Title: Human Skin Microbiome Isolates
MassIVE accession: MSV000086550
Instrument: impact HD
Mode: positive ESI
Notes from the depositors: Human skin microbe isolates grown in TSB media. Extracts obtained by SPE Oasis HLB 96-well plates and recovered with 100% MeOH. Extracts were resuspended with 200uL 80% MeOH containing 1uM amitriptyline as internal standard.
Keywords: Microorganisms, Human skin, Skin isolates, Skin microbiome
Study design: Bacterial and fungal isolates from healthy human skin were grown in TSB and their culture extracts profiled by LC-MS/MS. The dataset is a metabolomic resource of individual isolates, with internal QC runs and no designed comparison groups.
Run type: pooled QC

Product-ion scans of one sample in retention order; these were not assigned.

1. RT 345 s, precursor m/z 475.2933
223.051 2
225.029 4
251.031 100
252.037 17
269.042 3
299.047 5
307.098 99
308.102 22
309.104 5
325.110 2
363.164 76
364.166 21
365.172 5
419.228 4

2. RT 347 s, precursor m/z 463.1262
149.021 5
167.033 6
207.014 19
208.015 4
223.046 54
224.047 15
225.026 91
226.026 19
227.021 10
266.985 7
281.038 28
282.039 11
283.020 11
284.997 12
299.050 100
300.051 31
301.047 15
355.061 9

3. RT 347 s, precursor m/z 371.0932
73.011 22
74.014 6
149.019 7
167.031 10
250.948 6
266.985 25
267.982 7
268.967 18
269.967 6
281.042 10
283.019 13
284.996 100
285.996 20
286.995 13
299.050 39
300.052 16
301.054 6
355.060 7

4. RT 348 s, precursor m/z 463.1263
149.020 7
167.033 7
207.014 19
223.046 59
224.048 15
225.025 99
226.026 23
227.022 13
266.985 5
281.037 31
282.038 11
283.020 9
284.997 17
297.071 5
299.050 100
300.050 28
301.049 18
355.060 9

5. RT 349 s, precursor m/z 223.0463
150.997 5
169.011 6
180.959 4
190.981 47
192.961 4
194.970 4
196.952 5
207.014 68
208.013 9
208.993 100
209.993 10
210.992 13
214.968 4

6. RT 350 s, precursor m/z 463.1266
73.011 5
149.021 9
207.014 17
223.046 52
224.048 12
225.026 96
226.027 24
227.021 11
265.007 4
266.985 8
281.038 26
282.038 10
283.019 11
284.997 13
299.050 100
300.051 31
301.049 12
355.061 8

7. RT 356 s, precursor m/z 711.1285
86.064 3
109.072 2
137.106 2
231.064 5
353.253 3
379.326 3
397.334 2
417.136 2
519.261 3
523.467 5
537.484 22
538.490 6
709.614 3
711.130 100

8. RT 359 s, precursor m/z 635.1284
223.044 2
301.045 2
304.250 13
353.258 18
354.261 4
617.106 2
633.450 8
635.129 100

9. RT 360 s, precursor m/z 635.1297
225.046 2
283.255 2
304.251 2
353.254 4
354.264 2
355.060 2
633.153 4
633.457 4
635.129 100

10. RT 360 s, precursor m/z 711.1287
115.059 2
194.982 2
299.247 2
379.325 2
380.308 2
397.345 1
427.235 1
523.469 2
537.485 12
538.491 4
539.495 2
693.129 1
694.113 2
709.155 2
709.608 2
711.129 100

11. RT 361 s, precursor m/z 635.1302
283.256 3
353.261 6
355.060 3
617.113 4
633.150 5
633.456 8
635.129 100

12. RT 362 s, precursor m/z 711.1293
83.052 2
115.058 5
121.001 3
123.090 3
231.065 3
299.245 3
380.303 2
523.465 4
537.488 26
538.485 11
709.160 3
709.607 2
711.131 100

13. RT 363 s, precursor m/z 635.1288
283.251 3
633.149 7
633.454 9
635.131 100

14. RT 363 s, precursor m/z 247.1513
70.030 7
98.028 8
103.027 5
120.053 19
124.059 100
125.061 6
148.063 31
154.049 24
165.090 10
245.118 5

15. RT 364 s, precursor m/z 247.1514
83.026 5
98.028 11
103.023 6
107.033 5
120.054 19
124.060 100
125.059 10
137.044 5
148.061 32
149.078 4
153.042 4
154.051 27
165.091 8
172.091 9
245.112 4

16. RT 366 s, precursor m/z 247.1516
70.027 5
83.027 4
98.028 6
107.030 10
120.053 39
124.059 100
148.062 17
149.065 5
154.051 32
165.092 15
172.088 4
189.092 6

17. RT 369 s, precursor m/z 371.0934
73.011 22
91.026 7
149.020 8
167.031 6
225.022 8
266.985 45
267.985 13
268.964 46
269.962 10
281.037 16
283.018 15
284.997 100
285.996 39
286.994 19
299.050 48
300.050 10
301.048 10
355.057 13

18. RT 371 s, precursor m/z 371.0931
73.012 25
149.019 10
167.033 12
225.027 7
265.003 6
266.985 48
267.984 11
268.966 24
269.964 7
281.037 17
283.016 14
284.997 100
285.998 25
286.994 15
299.051 45
300.051 11
303.009 10
355.061 8

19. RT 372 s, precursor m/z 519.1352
147.042 12
149.020 28
167.033 28
221.065 7
225.026 10
239.080 10
281.038 33
282.039 11
283.023 12
299.049 100
300.050 32
301.047 11
326.957 10
344.968 22
345.968 7
346.965 6
359.017 5
415.032 8

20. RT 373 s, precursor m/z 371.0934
73.012 25
91.025 9
149.020 15
167.033 12
265.005 6
266.985 46
267.986 13
268.966 30
269.964 7
281.038 13
283.019 13
284.997 100
285.998 23
286.994 14
299.049 45
300.050 12
303.008 7
355.062 6

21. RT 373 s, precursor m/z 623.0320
269.924 4
289.931 6
290.916 4
331.945 11
351.952 7
353.947 5
393.964 21
395.960 4
413.971 13
415.967 13
455.983 19
457.980 7
475.989 20
477.985 39
540.004 100
541.007 11
558.016 33
623.032 88

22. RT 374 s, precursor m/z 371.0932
73.011 20
91.025 8
149.021 7
167.032 9
266.985 47
267.986 9
268.965 28
269.965 7
281.037 15
283.018 17
284.997 100
285.997 27
286.994 15
299.049 37
300.053 11
301.050 6
303.009 10
355.059 9

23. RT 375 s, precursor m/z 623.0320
289.932 7
290.916 4
329.949 4
331.943 13
351.952 9
353.948 5
393.965 21
395.961 5
413.971 15
415.967 14
455.983 21
457.979 6
475.991 21
477.985 39
540.004 100
541.007 10
558.015 32
623.032 86

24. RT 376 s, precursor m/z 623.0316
289.931 8
290.915 6
291.927 5
329.948 5
331.945 14
333.940 5
351.951 10
393.964 25
413.971 15
415.967 14
455.982 23
457.979 7
475.990 25
477.986 41
540.004 100
541.007 9
558.015 35
623.032 82

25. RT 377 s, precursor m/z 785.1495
184.053 5
185.056 2
523.459 2
785.150 100

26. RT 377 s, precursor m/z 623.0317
269.923 5
287.935 6
289.932 7
331.943 14
351.952 9
353.947 7
393.964 27
395.960 5
413.971 17
415.966 16
455.983 19
457.979 8
475.990 23
477.985 43
540.004 100
541.008 10
558.016 34
623.032 90

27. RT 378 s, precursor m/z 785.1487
184.053 6
523.459 2
783.183 3
785.148 100

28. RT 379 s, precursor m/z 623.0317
269.924 5
289.930 8
331.944 13
351.953 11
353.947 5
393.964 23
395.962 5
413.972 14
415.968 14
455.983 20
457.977 7
475.989 23
477.986 38
478.983 5
540.004 100
541.006 9
558.016 33
623.032 86

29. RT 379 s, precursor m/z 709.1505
115.056 1
137.112 1
299.047 1
300.045 1
301.049 1
355.061 1
357.066 1
379.318 1
523.473 1
537.486 7
538.488 2
707.173 4
709.150 100

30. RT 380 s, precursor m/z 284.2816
88.043 11
284.282 100

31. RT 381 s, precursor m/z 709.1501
95.054 1
115.058 1
116.061 1
225.027 1
300.051 1
313.259 1
355.059 2
357.061 2
358.065 1
381.294 2
397.341 1
431.084 1
523.471 1
537.485 10
538.488 5
707.179 3
707.445 1
709.149 100

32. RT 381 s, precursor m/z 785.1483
184.053 4
524.479 2
768.141 1
783.171 2
785.148 100

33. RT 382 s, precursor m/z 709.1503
115.058 2
223.048 1
224.047 1
299.247 1
353.259 2
355.059 2
356.063 2
357.062 2
358.058 1
381.291 2
523.472 2
535.475 1
537.484 5
538.484 3
691.146 1
705.513 1
707.174 3
709.150 100

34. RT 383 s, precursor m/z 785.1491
184.054 8
194.981 2
277.140 2
523.461 2
782.197 2
783.162 3
785.148 100

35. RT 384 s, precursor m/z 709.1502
138.879 1
300.049 2
355.060 3
356.057 1
357.059 2
361.015 2
379.318 1
380.325 1
381.290 3
431.077 1
523.473 2
537.485 7
538.488 5
539.489 3
705.510 1
707.177 3
707.357 2
709.150 100

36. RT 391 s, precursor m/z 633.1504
223.046 4
224.048 2
225.029 2
225.041 2
284.997 2
285.995 1
286.996 2
299.050 2
300.050 2
301.050 2
355.062 3
356.063 4
357.061 6
358.058 2
359.019 1
361.020 2
373.092 2
633.150 100

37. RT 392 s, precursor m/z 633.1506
223.047 4
224.048 2
225.026 3
225.042 2
226.027 1
227.024 1
284.997 3
285.999 2
286.997 3
299.050 3
300.051 2
301.048 3
355.061 5
356.062 3
357.059 9
358.060 2
361.019 2
633.150 100

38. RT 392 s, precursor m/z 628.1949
73.011 9
223.046 50
224.047 10
225.027 30
266.986 13
281.039 13
284.997 40
285.997 10
299.050 50
300.051 16
341.008 8
355.061 100
356.062 39
357.058 24
359.020 26
360.020 9
371.093 17
372.094 9

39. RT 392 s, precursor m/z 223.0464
73.012 6
132.987 3
150.999 5
154.994 3
162.946 4
169.013 10
189.002 6
190.981 75
191.980 8
192.978 3
194.976 2
198.972 2
207.013 76
208.013 13
208.993 100
209.993 14
210.992 8
214.970 5

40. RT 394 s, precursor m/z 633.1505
223.046 5
224.047 2
225.039 3
227.024 1
284.997 3
285.997 2
286.995 3
299.051 4
300.050 3
301.047 4
355.061 5
356.061 5
357.059 9
358.061 2
359.020 1
361.019 3
373.090 2
633.150 100

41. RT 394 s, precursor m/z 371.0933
73.012 20
91.026 7
149.021 7
167.033 8
266.986 41
267.986 8
268.966 30
269.966 6
270.962 6
281.036 10
283.019 11
284.997 100
285.998 20
286.995 18
299.050 36
300.050 11
303.009 8
355.063 8

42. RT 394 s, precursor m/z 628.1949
73.012 9
149.020 8
223.046 52
224.048 13
225.026 31
266.985 14
281.039 14
284.997 44
285.997 13
299.050 51
300.051 16
355.061 100
356.061 40
357.059 22
359.019 26
360.020 8
371.093 19
372.094 8

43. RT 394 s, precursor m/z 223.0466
73.011 5
151.000 4
162.946 2
167.033 2
169.012 10
170.993 2
180.958 3
189.002 5
190.981 65
191.981 9
192.979 6
196.956 7
207.014 82
208.015 7
208.994 100
209.993 14
210.992 5
214.969 4

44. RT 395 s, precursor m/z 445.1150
73.011 17
147.042 27
149.021 71
167.033 52
168.032 12
207.014 15
225.026 63
226.028 15
227.022 11
299.048 10
324.976 13
341.009 45
342.011 17
342.992 24
343.986 14
359.019 100
360.021 34
361.019 17

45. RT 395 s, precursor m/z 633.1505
223.046 5
224.047 2
225.032 3
227.024 2
284.997 3
285.998 2
286.995 3
299.050 4
300.051 3
301.048 3
355.061 6
356.062 4
357.059 10
358.059 2
359.021 2
361.018 2
373.091 2
633.150 100

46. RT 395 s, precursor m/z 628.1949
73.011 9
167.033 8
223.046 53
224.047 12
225.026 29
266.985 12
281.038 15
284.997 43
285.997 12
299.050 49
300.051 13
341.008 9
355.061 100
356.062 37
357.059 19
359.020 25
360.021 8
371.093 20

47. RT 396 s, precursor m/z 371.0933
73.012 23
91.026 8
167.034 9
169.013 9
266.985 45
267.986 12
268.966 33
269.968 6
281.039 10
283.018 10
284.997 100
285.997 29
286.995 14
299.050 42
300.048 11
301.048 7
303.008 9
355.060 12

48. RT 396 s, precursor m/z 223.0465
73.012 5
151.000 10
164.962 4
169.012 10
178.943 3
180.959 3
189.002 4
190.981 81
191.982 9
192.978 6
194.976 4
196.955 8
207.014 87
208.014 9
208.993 100
209.995 14
210.992 10
214.967 3

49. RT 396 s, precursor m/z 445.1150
73.012 45
147.041 32
149.021 69
150.022 18
167.033 62
168.034 13
225.027 76
226.028 14
227.020 16
284.998 14
299.051 12
324.976 15
341.008 53
342.011 12
342.991 32
343.988 14
359.022 100
360.022 38

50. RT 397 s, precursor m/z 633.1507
73.012 2
223.045 5
224.050 2
225.029 4
225.040 3
227.024 2
284.998 4
285.999 2
286.996 4
299.051 4
300.051 2
301.048 4
355.060 6
356.061 5
357.059 10
358.060 2
361.017 3
633.150 100

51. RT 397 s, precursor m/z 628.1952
73.012 12
223.047 56
224.047 15
225.027 40
266.984 15
281.038 14
284.997 54
285.997 13
299.050 56
300.050 14
301.048 9
341.009 10
355.062 100
356.062 44
357.058 24
359.020 32
360.020 11
371.092 16

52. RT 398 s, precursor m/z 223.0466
169.012 13
190.981 100
207.015 71
208.011 12
208.995 98
209.992 17

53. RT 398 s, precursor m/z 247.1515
83.026 3
98.027 2
103.024 4
107.030 10
120.054 17
124.060 100
148.063 22
149.069 3
154.049 6
165.090 5
172.092 3
189.093 2

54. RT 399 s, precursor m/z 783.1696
184.051 4
223.047 4
225.036 2
299.051 3
300.050 2
301.046 1
355.059 3
356.064 1
357.059 5
359.021 1
373.085 1
430.091 1
447.127 1
523.471 2
780.630 1
781.195 2
781.645 1
783.170 100

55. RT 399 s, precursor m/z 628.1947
223.047 43
224.045 11
225.027 27
281.036 15
284.997 34
285.997 11
297.072 11
299.051 57
300.048 12
301.049 11
341.008 14
355.062 100
356.062 42
357.056 13
359.019 25
360.023 11
371.095 15
625.032 21

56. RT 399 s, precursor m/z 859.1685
149.021 3
281.034 3
283.009 2
285.992 2
355.065 3
359.027 2
417.026 3
857.187 2
859.172 100

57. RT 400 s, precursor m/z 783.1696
184.053 2
223.047 3
224.046 2
225.041 2
285.000 2
285.993 2
299.046 3
300.054 2
301.049 3
355.062 4
356.062 2
357.056 3
359.022 2
361.021 1
430.082 1
431.081 2
781.195 2
783.169 100

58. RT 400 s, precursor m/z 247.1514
83.026 3
98.029 6
107.030 8
120.053 7
124.060 100
125.062 3
148.062 20
149.067 5
154.049 13
165.091 13
189.094 2
245.116 2

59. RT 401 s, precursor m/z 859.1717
173.064 1
223.045 1
266.989 1
282.038 1
299.048 1
355.057 2
357.070 1
360.012 2
739.458 1
857.198 2
859.168 100

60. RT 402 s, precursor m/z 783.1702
184.051 1
223.046 3
224.048 1
225.038 1
226.030 1
281.037 1
299.052 2
300.051 2
301.049 2
355.061 3
356.064 3
357.059 4
360.020 1
430.096 1
432.087 1
523.462 1
781.198 1
783.171 100
